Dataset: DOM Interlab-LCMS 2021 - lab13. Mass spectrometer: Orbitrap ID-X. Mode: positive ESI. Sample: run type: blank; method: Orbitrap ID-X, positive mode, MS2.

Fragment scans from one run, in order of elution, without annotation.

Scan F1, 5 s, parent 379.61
71.16:69; 105.14:57; 173.54:36;
204.28:30; 232.31:771; 233.31:98;
250.33:1000; 251.34:155; 277.17:27;
379.58:71

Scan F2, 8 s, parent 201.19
57.00:34; 60.10:32; 73.01:50;
114.08:94; 116.09:196; 132.10:1000;
133.09:45; 134.12:84; 150.13:560;
156.13:79; 160.13:187; 173.17:74;
178.13:60; 178.16:204

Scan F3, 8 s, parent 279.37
57.13:26; 113.98:15; 118.08:14;
149.17:224; 152.22:15; 166.25:24;
167.26:15; 173.55:14; 201.25:83;
216.15:14; 219.27:335; 256.13:23;
279.37:1000; 279.49:54

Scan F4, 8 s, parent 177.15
55.99:509; 73.01:104; 105.09:102;
115.09:1000; 121.22:105; 129.08:90;
133.11:89; 136.08:107; 136.16:77;
149.17:667; 154.11:91; 173.54:107;
177.15:95; 177.34:141

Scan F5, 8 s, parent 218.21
55.99:140; 91.04:24; 97.06:162;
105.09:65; 108.06:27; 115.09:633;
119.06:27; 129.08:36; 133.11:118;
136.08:105; 149.12:50; 159.12:35;
177.15:1000; 195.18:88

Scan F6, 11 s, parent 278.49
57.13:55; 116.08:123; 149.17:415;
151.21:337; 166.25:806; 170.10:88;
173.54:79; 201.25:56; 214.13:147;
214.15:66; 219.27:1000; 232.16:57;
256.13:123; 278.49:932

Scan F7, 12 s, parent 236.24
55.99:62; 97.06:132; 115.09:456;
131.10:156; 133.11:133; 138.20:76;
149.12:583; 167.15:300; 177.15:774;
190.19:844; 195.18:68; 195.28:228;
208.22:1000; 218.21:87

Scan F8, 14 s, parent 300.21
164.05:282; 174.04:176; 182.08:184;
192.07:628; 210.10:120; 215.11:89;
227.12:180; 237.11:62; 250.16:67;
254.13:1000; 255.14:266; 277.17:440;
278.18:76; 283.54:65

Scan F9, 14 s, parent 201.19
57.00:34; 60.10:35; 73.01:55;
114.08:63; 116.09:157; 132.10:1000;
134.12:82; 150.13:602; 155.14:47;
156.13:42; 160.13:189; 173.17:101;
178.13:28; 178.16:226

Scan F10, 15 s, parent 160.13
57.00:150; 60.10:79; 71.03:54;
73.01:164; 91.04:125; 114.08:322;
116.09:268; 132.10:1000; 134.12:30;
142.10:21; 150.13:197; 155.14:21;
160.13:20

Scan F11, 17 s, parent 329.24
99.08:54; 209.09:164; 227.12:872;
228.12:28; 237.11:102; 247.11:24;
250.16:57; 255.14:369; 265.14:356;
278.18:33; 283.16:1000; 284.17:53;
288.17:27; 306.20:85

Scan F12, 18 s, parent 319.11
166.25:148; 173.54:151; 199.05:157;
227.07:345; 245.10:272; 247.05:295;
250.13:215; 255.10:1000; 268.16:272;
273.12:450; 278.16:185; 278.49:299;
296.18:214; 309.11:213

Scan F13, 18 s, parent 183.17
57.00:136; 59.99:35; 73.01:216;
91.04:118; 109.07:21; 114.08:1000;
119.09:162; 132.11:578; 137.09:22;
142.10:112; 142.12:49; 155.14:71;
160.13:182

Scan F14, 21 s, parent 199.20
55.11:105; 74.17:926; 100.17:272;
114.10:128; 130.11:1000; 132.13:89;
148.14:532; 158.13:128; 158.15:292;
158.31:213; 171.17:121; 173.54:212;
176.16:188; 199.38:397

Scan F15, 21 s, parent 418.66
71.16:664; 85.19:391; 101.16:121;
111.15:171; 129.18:217; 147.21:129;
149.17:1000; 173.55:138; 183.28:150;
201.31:616; 309.11:91; 319.11:119;
329.49:96; 401.61:330

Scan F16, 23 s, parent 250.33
105.14:326; 124.10:139; 168.12:55;
168.13:72; 173.54:102; 177.25:71;
186.16:93; 203.27:55; 204.14:52;
204.28:402; 222.31:61; 227.18:44;
232.31:1000; 250.33:351

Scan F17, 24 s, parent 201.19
57.00:28; 60.10:31; 73.01:45;
114.08:63; 116.09:173; 132.10:1000;
134.12:75; 150.13:575; 155.14:37;
156.13:35; 160.13:181; 173.17:111;
178.16:233; 201.19:29

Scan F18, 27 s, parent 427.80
71.16:706; 83.13:74; 85.19:820;
99.22:67; 101.16:647; 111.15:621;
129.18:1000; 147.21:836; 173.54:43;
173.55:78; 269.48:465; 270.48:97;
287.51:98; 313.48:45

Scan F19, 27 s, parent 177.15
55.99:486; 60.10:63; 73.01:104;
91.04:94; 97.06:249; 113.09:78;
115.09:715; 121.15:124; 131.11:73;
133.11:95; 136.08:143; 136.16:84;
149.17:1000; 177.15:254

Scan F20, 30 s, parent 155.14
71.03:21; 73.01:891; 73.15:56;
91.04:750; 109.07:172; 114.08:1000;
114.20:37; 132.10:648; 150.13:63;
155.14:90; 155.31:76

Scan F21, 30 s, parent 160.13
57.00:201; 60.10:77; 71.03:48;
73.01:164; 91.04:126; 114.08:324;
116.09:232; 119.06:20; 132.10:1000;
134.12:29; 150.13:253; 155.14:33;
160.13:26

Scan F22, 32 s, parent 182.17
56.00:176; 57.99:196; 97.07:127;
99.06:365; 113.08:363; 114.08:471;
117.09:958; 118.06:185; 118.10:376;
126.10:151; 140.13:1000; 141.10:138;
141.14:255; 159.13:108

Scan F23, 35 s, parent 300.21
164.05:294; 173.54:105; 174.04:187;
182.08:166; 192.07:665; 210.10:117;
215.11:86; 227.12:283; 237.11:82;
250.16:93; 254.13:1000; 255.14:437;
277.17:441; 278.18:82

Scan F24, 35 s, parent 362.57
71.16:58; 105.14:120; 149.17:72;
173.54:164; 175.74:51; 204.28:109;
222.13:49; 232.31:1000; 233.31:92;
250.33:732; 251.30:51; 251.34:120;
253.12:69; 294.19:134

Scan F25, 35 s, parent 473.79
93.63:16; 98.10:16; 129.80:17;
173.55:122; 181.99:17; 183.70:21;
191.30:18; 200.26:186; 387.14:17;
411.83:18; 424.72:19; 432.66:19;
473.75:35; 473.79:1000

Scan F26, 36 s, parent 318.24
164.05:230; 173.54:187; 174.04:166;
192.07:553; 215.11:312; 233.14:182;
245.10:319; 247.05:243; 254.13:1000;
268.16:243; 273.13:670; 277.17:785;
295.20:322; 296.18:162

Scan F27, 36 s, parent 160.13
57.00:136; 60.10:83; 71.03:48;
73.01:288; 89.06:21; 91.04:155;
109.07:25; 114.08:307; 116.09:95;
132.11:1000; 134.12:58; 150.13:579;
155.14:58; 160.13:26

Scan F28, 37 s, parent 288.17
173.54:22; 181.07:48; 209.09:153;
227.12:1000; 237.11:47; 250.16:56;
255.14:263; 265.14:109; 278.18:22;
283.16:302

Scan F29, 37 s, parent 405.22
149.17:84; 202.06:120; 220.09:107;
247.05:168; 264.07:155; 291.08:84;
292.09:576; 309.11:420; 310.12:117;
319.11:1000; 320.12:170; 337.14:442;
364.15:598; 382.18:227

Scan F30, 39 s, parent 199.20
55.11:92; 72.12:86; 74.17:1000;
100.17:253; 114.10:169; 130.11:1000;
148.14:567; 158.13:169; 158.15:158;
158.31:205; 171.17:108; 173.54:101;
176.16:250; 199.38:305

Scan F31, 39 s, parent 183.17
57.00:122; 59.99:24; 73.01:219;
91.04:129; 109.07:22; 114.08:1000;
119.09:100; 132.11:585; 142.10:112;
142.12:25; 155.14:75; 160.13:190;
183.17:21

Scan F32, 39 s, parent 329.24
99.08:53; 173.03:23; 191.06:110;
209.09:568; 219.08:51; 227.12:223;
237.11:296; 247.11:217; 255.14:88;
265.14:1000; 266.14:51; 283.16:157;
288.17:29

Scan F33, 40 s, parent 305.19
164.05:239; 173.54:77; 174.04:116;
182.08:119; 192.07:357; 210.10:64;
227.12:271; 254.13:1000; 255.14:97;
259.14:151; 265.14:72; 277.17:251;
282.15:171; 283.16:234

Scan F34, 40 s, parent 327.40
99.08:277; 189.06:102; 207.09:589;
208.09:251; 225.12:176; 233.27:172;
235.12:317; 236.11:115; 245.11:226;
253.14:88; 263.14:1000; 264.14:494;
281.17:126; 327.40:815

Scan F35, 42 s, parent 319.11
89.15:104; 166.25:220; 173.54:105;
173.55:265; 227.12:148; 245.10:549;
247.05:200; 255.18:111; 268.16:504;
268.23:93; 273.13:1000; 278.49:381;
296.16:177; 296.18:352

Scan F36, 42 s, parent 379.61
71.16:70; 105.14:50; 204.28:34;
219.20:35; 232.31:784; 233.31:109;
250.33:1000; 251.34:157; 333.29:21

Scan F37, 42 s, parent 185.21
57.02:38; 85.04:1000; 103.07:230;
116.12:24; 117.09:68; 118.10:96;
121.08:31; 121.10:86; 126.11:84;
134.15:26; 144.14:143; 162.17:70

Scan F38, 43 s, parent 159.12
55.99:420; 73.01:158; 77.01:250;
91.04:135; 95.04:212; 100.12:264;
108.06:94; 115.09:302; 118.08:202;
118.15:1000; 136.08:142; 136.18:217;
141.19:592; 159.22:100

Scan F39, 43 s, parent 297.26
177.11:58; 195.14:398; 196.14:22;
205.13:41; 218.18:28; 223.16:250;
233.15:254; 251.18:1000; 252.18:55;
256.19:30; 256.52:21; 274.22:109;
297.53:31

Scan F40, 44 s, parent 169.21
69.05:61; 87.08:153; 100.12:352;
105.11:307; 118.15:594; 123.14:81;
128.15:979; 136.18:670; 141.19:53;
146.17:1000; 151.18:82; 159.22:62;
164.20:255; 169.21:88

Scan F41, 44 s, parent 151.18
69.05:156; 78.08:62; 82.10:186;
87.08:361; 87.09:147; 89.60:56;
98.61:88; 100.12:717; 105.11:642;
110.12:203; 114.08:77; 118.15:75;
128.15:1000; 146.17:48

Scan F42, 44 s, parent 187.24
88.11:35; 100.12:51; 105.11:37;
118.15:352; 128.15:137; 136.18:626;
141.19:37; 146.17:1000; 159.22:71;
164.20:397; 169.21:104; 177.25:24;
187.24:34; 187.28:44

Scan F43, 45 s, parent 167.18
57.02:67; 57.09:117; 75.12:51;
85.04:1000; 102.12:48; 103.07:218;
103.13:22; 107.19:21; 121.10:102;
126.11:42; 149.17:43; 167.27:35

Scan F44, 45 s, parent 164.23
59.06:56; 77.08:34; 82.10:183;
100.12:1000; 118.15:164; 123.16:59;
141.19:25

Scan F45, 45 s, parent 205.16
52.82:33; 91.07:1000; 118.15:179;
128.15:89; 136.18:269; 143.56:31;
146.17:676; 149.17:201; 159.22:54;
163.48:36; 164.20:256; 169.21:43;
173.54:220; 187.24:99

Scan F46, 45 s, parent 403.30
91.07:1000; 129.15:34; 130.62:20;
159.12:329; 173.54:34; 173.55:79;
205.16:58; 221.15:265; 227.18:322;
267.19:67; 285.22:26; 289.21:110;
335.25:259; 336.25:42

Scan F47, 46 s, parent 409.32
91.07:1000; 159.12:289; 173.54:23;
205.16:239; 206.16:24; 227.18:208;
273.21:387; 274.22:51

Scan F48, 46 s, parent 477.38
91.07:1000; 159.12:421; 173.54:41;
205.16:277; 206.16:41; 227.18:464;
273.21:767; 274.22:146; 341.27:98;
409.32:21

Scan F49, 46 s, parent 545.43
91.07:1000; 159.12:503; 205.16:363;
206.16:67; 227.18:891; 228.18:31;
273.21:959; 274.22:269; 341.27:207;
342.27:72; 409.32:87; 410.33:39

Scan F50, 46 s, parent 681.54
91.07:550; 159.12:411; 173.54:94;
173.55:81; 205.16:184; 217.14:32;
227.18:1000; 273.21:672; 274.22:132;
341.27:138; 342.27:36; 363.29:88;
409.32:308; 410.33:78

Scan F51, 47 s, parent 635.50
81.03:40; 91.07:252; 159.12:389;
173.55:71; 217.14:73; 227.18:1000;
228.18:32; 295.23:39; 363.29:241;
431.34:107

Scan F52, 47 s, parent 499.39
81.03:129; 91.07:577; 159.12:500;
217.14:77; 227.18:1000; 228.18:43;
295.16:38; 363.29:53

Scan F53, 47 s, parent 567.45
81.03:346; 83.03:62; 91.07:516;
159.12:418; 173.54:239; 197.06:35;
207.10:53; 217.14:252; 227.18:1000;
228.18:51; 257.08:35; 295.16:55;
305.20:46; 363.29:127

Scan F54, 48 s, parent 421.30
81.03:1000; 83.03:223; 91.07:371;
139.04:45; 141.04:39; 159.12:148;
173.54:172; 197.06:115; 199.06:78;
201.06:37; 217.14:252; 227.18:177;
259.07:40; 421.55:279

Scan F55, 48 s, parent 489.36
81.03:1000; 83.03:362; 91.07:93;
139.04:118; 141.04:54; 173.53:64;
173.55:243; 197.06:110; 199.06:182;
217.14:107; 255.08:187; 257.08:141;
282.34:49; 328.58:115

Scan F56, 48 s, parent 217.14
81.03:1000; 82.11:46; 83.13:43;
91.07:212; 92.99:43; 111.15:66;
129.18:47; 134.99:50; 152.09:89;
153.09:43; 155.22:114; 173.25:108;
173.54:74; 217.32:946

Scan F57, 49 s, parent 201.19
114.08:98; 116.09:130; 132.11:1000;
133.09:77; 134.12:75; 150.13:617;
156.13:106; 160.13:165; 173.17:128;
173.54:50; 178.13:70; 178.16:235;
183.30:133; 201.33:201

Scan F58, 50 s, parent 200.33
55.99:61; 82.15:191; 115.09:165;
118.08:52; 132.11:322; 150.13:207;
150.24:45; 154.16:91; 156.13:55;
160.13:58; 173.54:57; 178.16:72;
182.30:738; 200.33:1000

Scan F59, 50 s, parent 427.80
71.16:600; 83.13:82; 85.19:684;
99.21:71; 101.16:512; 111.15:693;
129.18:1000; 130.19:47; 147.21:628;
173.54:83; 173.55:132; 269.48:454;
270.48:54; 287.51:72

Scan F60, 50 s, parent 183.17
57.00:136; 59.99:33; 73.01:234;
91.04:117; 114.08:1000; 119.06:24;
119.09:165; 132.10:567; 137.09:25;
142.10:108; 142.12:38; 155.14:82;
160.13:183; 173.54:31

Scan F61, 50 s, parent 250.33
95.14:50; 105.14:287; 150.09:104;
168.12:116; 173.54:70; 177.25:87;
191.26:81; 203.27:104; 204.28:409;
222.31:66; 232.31:1000; 250.33:318;
250.37:50; 250.39:92

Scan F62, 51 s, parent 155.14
55.11:31; 67.12:39; 73.01:957;
73.15:140; 91.04:785; 95.14:23;
109.07:217; 114.08:1000; 114.20:60;
132.10:596; 150.13:30; 155.14:94;
155.22:26; 155.31:203

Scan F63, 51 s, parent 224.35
57.00:92; 73.01:53; 91.04:48;
93.16:129; 98.07:92; 114.08:1000;
121.18:52; 132.11:163; 138.10:40;
142.10:557; 156.13:65; 160.13:243;
165.22:85; 224.35:208

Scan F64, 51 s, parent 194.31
58.12:232; 71.01:27; 107.16:138;
112.08:52; 130.11:36; 135.18:991;
149.21:22; 194.31:1000

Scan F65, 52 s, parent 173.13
55.99:59; 73.01:67; 90.99:1000;
91.04:53; 109.02:177; 114.08:150;
115.09:59; 127.05:91; 132.06:622;
132.10:321; 150.09:851; 150.13:72;
155.14:62; 173.25:335

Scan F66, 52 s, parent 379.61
71.16:73; 105.14:47; 173.54:21;
204.28:44; 232.31:793; 233.31:109;
250.33:1000; 251.34:159

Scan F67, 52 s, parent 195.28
72.01:54; 73.01:201; 89.15:235;
91.04:134; 110.18:66; 113.08:121;
114.08:569; 132.10:125; 133.22:63;
135.18:99; 136.18:260; 138.20:630;
195.28:1000; 195.31:294

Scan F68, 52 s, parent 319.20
89.15:61; 166.25:114; 173.54:76;
199.05:101; 217.08:98; 220.09:41;
245.10:371; 255.10:69; 268.16:50;
273.13:1000; 274.13:43; 278.49:310;
296.16:119; 296.18:51

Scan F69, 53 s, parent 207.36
55.11:66; 57.13:172; 85.04:1000;
89.15:266; 103.07:280; 109.02:99;
126.11:120; 144.14:169; 149.12:143;
167.11:234; 167.15:50; 173.55:50;
185.14:234; 190.19:136

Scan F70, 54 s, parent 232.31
108.04:39; 115.09:106; 132.10:51;
133.11:194; 145.13:43; 150.09:334;
150.13:40; 168.12:1000; 177.15:129;
186.15:67; 191.16:180; 191.18:50;
195.18:100; 232.31:48

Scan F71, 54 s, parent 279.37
57.13:26; 95.14:12; 149.17:244;
152.22:11; 166.25:38; 167.26:20;
173.54:21; 201.25:18; 219.27:442;
220.28:23; 275.13:13; 279.37:1000;
279.49:57; 279.51:17

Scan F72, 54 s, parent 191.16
55.99:162; 90.99:300; 106.07:640;
108.04:250; 115.09:336; 132.06:236;
132.10:254; 133.11:367; 149.17:136;
150.09:1000; 150.10:187; 150.18:282;
168.12:868; 177.15:135

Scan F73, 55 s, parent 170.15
55.99:326; 92.14:46; 93.15:64;
97.06:70; 115.09:1000; 129.08:402;
129.11:36; 138.12:102; 138.13:24;
147.11:275; 170.15:32; 170.23:47;
170.26:245; 170.32:39

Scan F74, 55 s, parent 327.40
95.11:84; 99.08:317; 153.22:107;
175.17:83; 207.09:188; 208.09:110;
225.12:88; 233.27:200; 235.12:96;
245.11:98; 251.30:99; 263.14:420;
264.14:199; 327.40:1000

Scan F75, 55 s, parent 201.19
57.00:34; 60.10:36; 73.01:57;
114.08:94; 116.09:163; 132.10:1000;
134.12:84; 150.13:614; 155.14:43;
156.13:46; 160.13:182; 173.17:134;
178.16:233; 201.19:38

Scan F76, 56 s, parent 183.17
57.00:123; 59.99:26; 73.01:228;
91.04:114; 114.08:1000; 119.09:135;
128.11:21; 132.11:583; 142.10:120;
142.12:53; 146.13:26; 155.14:103;
160.13:205; 183.17:22

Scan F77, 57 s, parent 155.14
73.01:776; 73.15:47; 91.04:656;
109.07:96; 114.08:1000; 132.10:238;
155.14:22; 155.31:118

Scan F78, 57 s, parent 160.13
57.00:134; 60.10:105; 71.03:42;
73.01:330; 89.06:36; 90.05:40;
91.04:137; 109.07:37; 114.08:382;
116.09:89; 132.11:1000; 134.12:48;
150.13:604; 155.14:72

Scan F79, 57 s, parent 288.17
111.04:21; 173.03:48; 173.54:60;
181.07:81; 191.06:131; 209.09:1000;
219.08:38; 227.12:410; 232.13:23;
237.11:326; 247.11:114; 255.14:77;
265.14:448; 283.16:53

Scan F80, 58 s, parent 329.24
99.08:117; 209.09:131; 227.12:830;
237.11:81; 247.11:26; 250.16:55;
255.14:368; 265.14:347; 278.18:37;
283.16:1000; 284.17:48; 288.17:35;
297.19:24; 306.20:86

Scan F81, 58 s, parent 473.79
122.85:27; 125.43:27; 140.23:26;
141.94:26; 173.54:201; 174.14:26;
179.42:26; 184.98:25; 200.26:186;
208.06:25; 244.05:25; 388.82:30;
473.75:50; 473.79:1000

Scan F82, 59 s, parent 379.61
71.16:59; 105.14:60; 173.54:28;
204.28:36; 222.31:23; 232.31:766;
233.31:117; 250.33:1000; 251.34:154

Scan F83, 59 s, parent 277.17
111.98:73; 114.08:115; 146.02:256;
164.05:816; 173.54:77; 173.55:90;
174.04:682; 192.07:1000; 198.09:87;
215.11:103; 224.09:74; 236.10:639;
254.13:977; 277.17:349

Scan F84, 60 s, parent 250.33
99.08:37; 105.14:318; 124.10:66;
133.11:41; 145.13:34; 173.54:56;
177.25:86; 186.16:67; 203.27:78;
204.28:406; 208.22:99; 222.31:78;
232.31:1000; 250.33:316

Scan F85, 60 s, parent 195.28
72.01:84; 73.01:297; 89.15:164;
91.04:214; 110.18:85; 113.08:121;
114.08:818; 131.11:39; 132.10:181;
133.22:42; 136.18:66; 138.20:635;
195.28:1000; 195.31:103

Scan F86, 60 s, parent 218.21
55.99:217; 97.06:61; 105.09:95;
115.09:1000; 129.08:68; 133.11:200;
136.08:107; 138.12:48; 154.11:73;
167.15:99; 173.54:52; 177.15:925;
195.18:729; 208.22:85

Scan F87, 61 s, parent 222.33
55.00:73; 58.12:328; 91.14:227;
96.07:95; 112.08:1000; 119.17:371;
130.11:153; 135.18:289; 140.10:571;
158.13:283; 163.20:113; 178.30:320;
190.19:79; 222.33:730

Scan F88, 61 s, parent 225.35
93.16:213; 94.17:264; 114.08:1000;
115.08:197; 117.09:272; 118.10:578;
132.10:486; 142.10:269; 160.13:365;
161.13:280; 162.13:251; 166.22:226;
225.35:727; 225.42:385

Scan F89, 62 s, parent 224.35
57.00:62; 73.01:107; 79.13:60;
91.04:61; 93.16:203; 114.08:1000;
121.18:94; 132.10:523; 142.10:364;
155.14:56; 156.13:53; 160.13:566;
165.22:131; 224.35:333

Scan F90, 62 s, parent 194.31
58.12:255; 71.01:114; 71.03:23;
89.04:80; 89.06:24; 107.16:151;
112.08:220; 112.10:31; 130.11:155;
135.18:980; 149.21:33; 194.31:1000

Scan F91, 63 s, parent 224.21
57.00:88; 73.01:55; 79.13:39;
91.04:43; 93.16:129; 98.07:91;
114.08:1000; 121.18:56; 132.11:165;
142.10:553; 156.13:29; 160.13:212;
165.22:87; 224.35:214
